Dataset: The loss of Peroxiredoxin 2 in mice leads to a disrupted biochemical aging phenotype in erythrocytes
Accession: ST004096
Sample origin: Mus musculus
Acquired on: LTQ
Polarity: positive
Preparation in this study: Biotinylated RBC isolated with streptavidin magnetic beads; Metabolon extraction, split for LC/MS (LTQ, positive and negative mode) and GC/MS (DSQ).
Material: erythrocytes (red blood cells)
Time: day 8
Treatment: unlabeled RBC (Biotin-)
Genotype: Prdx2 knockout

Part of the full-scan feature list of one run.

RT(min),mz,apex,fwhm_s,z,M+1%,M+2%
5.70,882.7,2.3e4,7,-,-,-
5.70,745.5,1.9e4,5,-,-,-
5.70,737.7,1.7e4,2,-,-,-
5.70,597.6,1.7e4,7,-,-,-
5.70,504.2,1.5e4,2,-,-,-
5.71,346.2,5.6e4,6,-,-,-
5.71,725.1,3.3e4,4,-,-,-
5.71,863.7,3.3e4,3,-,-,-
5.71,767.1,3.0e4,4,-,-,-
5.71,248.2,2.7e4,13,-,-,-
5.71,498.5,2.6e4,4,-,-,-
5.71,859.8,2.4e4,4,-,-,-
5.71,792.5,7.2e4,6,-,-,-
5.71,721.6,5.9e4,6,-,-,-
5.71,854.3,5.8e4,7,-,-,-
5.71,671.7,4.2e4,4,-,-,-
5.71,672.6,3.9e4,5,1,67,-
5.71,925.8,3.8e4,2,1,80,-
5.71,425.4,3.6e4,4,-,-,-
5.71,862.6,2.8e4,5,-,-,-
5.71,847.5,2.8e4,8,-,-,-
5.71,309.2,2.3e4,4,-,-,-
5.71,591.6,2.3e4,7,-,-,-
5.71,685.8,2.2e4,3,-,-,-
5.71,493.3,2.1e4,6,-,-,-
5.71,254.2,1.9e4,17,-,-,-
5.71,643.7,1.6e4,3,-,-,-
5.72,876.5,7.1e4,8,1,74,-
5.72,385.2,5.8e4,7,-,-,-
5.72,881.8,4.5e4,4,-,-,-
5.72,852.6,3.9e4,10,-,-,-
5.72,728.5,3.8e4,11,-,-,-
5.72,886.2,3.8e4,6,-,-,-
5.72,831.7,3.8e4,3,-,-,-
5.72,351.3,3.5e4,7,-,-,-
5.72,889.7,3.2e4,2,-,-,-
5.72,247.1,3.1e4,6,-,-,-
5.72,402.4,2.9e4,15,-,-,-
5.72,400.2,2.8e4,5,-,-,-
5.72,756.5,2.6e4,8,-,-,-
5.72,296.2,2.6e4,6,-,-,-
5.72,319.3,2.5e4,12,-,-,-
5.72,479.4,2.4e4,2,-,-,-
5.72,880.5,2.2e4,6,-,-,-
5.72,555.3,2.1e4,4,-,-,-
5.72,158.2,2.0e4,13,-,-,-
5.72,700.5,1.9e4,5,-,-,-
5.72,702.6,1.8e4,5,-,-,-
5.72,635.5,1.7e4,4,-,-,-
5.72,264.2,1.6e4,3,-,-,-
5.73,798.6,4.6e4,9,-,-,-
5.73,712.5,2.7e4,2,-,-,-
5.73,587.5,2.4e4,2,-,-,-
5.73,905.9,2.2e4,5,-,-,-
5.73,644.5,2.1e4,5,-,-,-
5.73,628.4,2.1e4,3,-,-,-
5.73,162.1,1.6e4,11,-,-,-
5.73,137.2,1.6e4,5,-,-,-
5.73,795.7,6.5e4,4,-,-,-
5.73,816.4,6.4e4,4,-,-,-
5.73,801.6,5.9e4,3,-,-,-
5.73,209.1,5.2e4,20,-,-,-
5.73,874.5,4.7e4,5,-,-,-
5.73,310.3,4.3e4,3,-,-,-
5.73,261.3,2.5e4,7,-,-,-
5.73,701.5,2.3e4,5,-,-,-
5.73,615.6,1.2e4,3,-,-,-
5.74,399.0,8.8e4,2,-,-,-
5.74,589.7,8.5e4,2,1,39,-
5.74,553.4,8.4e4,2,-,-,-
5.74,530.6,6.2e4,2,-,-,-
5.74,790.3,5.9e4,5,-,-,-
5.74,554.4,5.2e4,2,-,-,-
5.74,772.4,4.0e4,3,-,-,-
5.74,246.1,3.6e4,15,-,-,-
5.74,912.4,3.5e4,6,-,-,-
5.74,495.5,3.5e4,6,-,-,-
5.74,500.0,3.4e4,4,-,-,-
5.74,416.2,2.8e4,11,-,-,-
5.74,717.6,2.7e4,4,1,58,-
5.74,592.2,2.5e4,4,-,-,-
5.74,901.8,2.5e4,4,-,-,-
5.74,706.5,2.1e4,3,-,-,-
5.74,225.2,1.8e4,8,-,-,-
5.74,639.6,1.5e4,2,-,-,-
5.74,250.1,1.4e4,2,-,-,-
5.75,496.3,4.5e4,2,-,-,-
5.75,833.1,3.9e4,4,-,-,-
5.75,540.4,3.6e4,4,-,-,-
5.75,421.2,3.1e4,7,-,-,-
5.75,727.5,2.8e4,3,-,-,-
5.75,232.1,2.8e4,9,-,-,-
5.75,630.6,2.7e4,6,-,-,-
5.75,686.7,2.5e4,4,-,-,-
5.75,894.5,1.6e4,3,-,-,-
5.75,652.5,1.5e4,2,-,-,-
5.75,431.3,8.7e4,2,-,-,-
5.75,477.8,8.6e4,16,-,-,-
5.75,435.4,7.4e4,8,-,-,-
5.75,780.4,7.1e4,5,-,-,-
5.75,368.2,5.9e4,3,-,-,-
5.75,829.0,4.9e4,2,-,-,-
5.75,452.2,4.3e4,3,-,-,-
5.75,501.2,4.1e4,8,-,-,-
5.75,849.6,3.5e4,8,-,-,-
5.75,680.5,3.3e4,4,-,-,-
5.75,569.3,3.1e4,6,-,-,-
5.75,713.7,3.0e4,2,-,-,-
5.75,437.1,2.7e4,8,-,-,-
5.75,761.5,2.3e4,7,-,-,-
5.75,511.4,2.3e4,5,-,-,-
5.75,326.4,2.3e4,2,-,-,-
5.75,520.1,2.3e4,6,-,-,-
5.75,231.1,2.3e4,17,-,-,-
5.75,870.5,2.2e4,10,-,-,-
5.75,269.2,2.1e4,8,-,-,-
5.75,777.5,2.1e4,4,-,-,-
5.75,662.1,2.1e4,3,-,-,-
5.75,724.1,1.9e4,4,-,-,-
5.75,243.2,1.9e4,9,-,-,-
5.75,562.4,1.8e4,3,-,-,-
5.76,408.2,6.9e4,7,-,-,-
5.76,410.4,6.8e4,11,-,-,-
5.76,841.0,4.0e4,6,-,-,-
5.76,851.6,3.8e4,8,-,-,-
5.76,843.0,3.7e4,4,-,-,-
5.76,245.2,3.6e4,4,-,-,-
5.76,398.2,3.3e4,11,-,-,-
5.76,228.2,2.7e4,9,-,-,-
5.76,230.2,2.4e4,16,-,-,-
5.76,502.6,2.3e4,2,-,-,-
5.76,693.6,2.1e4,2,-,-,-
5.76,650.4,1.9e4,4,-,-,-
5.76,350.3,1.8e4,2,-,-,-
5.77,477.5,5.0e4,2,-,-,-
5.77,565.8,4.7e4,4,-,-,-
5.77,637.4,4.3e4,3,-,-,-
5.77,364.2,3.8e4,4,-,-,-
5.77,349.3,3.6e4,5,-,-,-
5.77,857.4,3.6e4,3,-,-,-
5.77,665.9,3.5e4,5,-,-,-
5.77,875.6,3.5e4,9,-,-,-
5.77,903.6,3.4e4,4,-,-,-
5.77,737.5,2.4e4,3,-,-,-
5.77,687.8,2.3e4,2,-,-,-
5.77,716.3,2.2e4,3,-,-,-
5.77,862.2,2.1e4,4,-,-,-
5.77,193.1,2.0e4,15,-,-,-
5.77,534.3,1.8e4,5,-,-,-
5.77,352.3,1.3e4,3,-,-,-
5.77,934.7,1.2e4,4,-,-,-
5.78,390.4,5.1e4,6,-,-,-
5.78,825.9,4.9e4,4,-,-,-
5.78,442.3,4.6e4,14,-,-,-
5.78,194.5,4.0e4,2,-,-,-
5.78,833.5,4.0e4,12,-,-,-
5.78,177.0,3.8e4,20,-,-,-
5.78,336.6,3.8e4,6,-,-,-
5.78,320.1,3.7e4,3,-,-,-
5.78,365.4,3.5e4,6,-,-,-
5.78,345.1,2.9e4,6,-,-,-
5.78,753.6,1.4e4,3,-,-,-
5.78,445.3,8.1e4,4,1,39,-
5.78,386.1,7.6e4,4,-,-,-
5.78,423.0,6.7e4,2,1,33,-
5.78,842.1,6.6e4,3,-,-,-
5.78,823.6,6.6e4,15,-,-,-
5.78,845.3,5.6e4,4,-,-,-
5.78,377.3,4.8e4,8,-,-,-
5.78,809.1,4.7e4,2,-,-,-
5.78,831.1,4.7e4,4,1,55,-
5.78,837.2,3.4e4,2,-,-,-
5.78,481.4,3.1e4,4,-,-,-
5.78,863.2,2.8e4,4,-,-,-
5.78,306.3,2.3e4,3,-,-,-
5.78,348.2,2.0e4,2,-,-,-
5.78,570.6,1.9e4,4,-,-,-
5.78,476.3,1.5e4,6,-,-,-
5.79,344.1,6.8e4,4,-,-,-
5.79,183.2,3.5e4,6,-,-,-
5.79,567.4,3.0e4,6,-,-,-
5.79,133.1,2.8e4,21,-,-,-
5.79,480.2,2.4e4,4,-,-,-
5.79,614.0,1.4e4,4,-,-,-
5.79,586.3,4.3e4,3,-,-,-
5.79,870.7,3.6e4,4,-,-,-
5.79,882.3,3.0e4,4,-,-,-
5.79,905.3,2.4e4,6,-,-,-
5.79,764.7,2.3e4,2,-,-,-
5.79,954.6,2.1e4,4,-,-,-
5.79,917.6,2.0e4,4,-,-,-
5.79,866.6,1.9e4,3,-,-,-
5.79,685.7,1.8e4,2,-,-,-
5.79,105.0,1.1e4,4,-,-,-
5.80,427.2,7.9e4,3,-,-,-
5.80,827.5,7.7e4,3,-,-,-
5.80,433.3,7.7e4,4,-,-,-
5.80,467.2,6.7e4,3,1,46,-
5.80,343.3,6.7e4,5,-,-,-
5.80,217.1,6.6e4,3,-,-,-
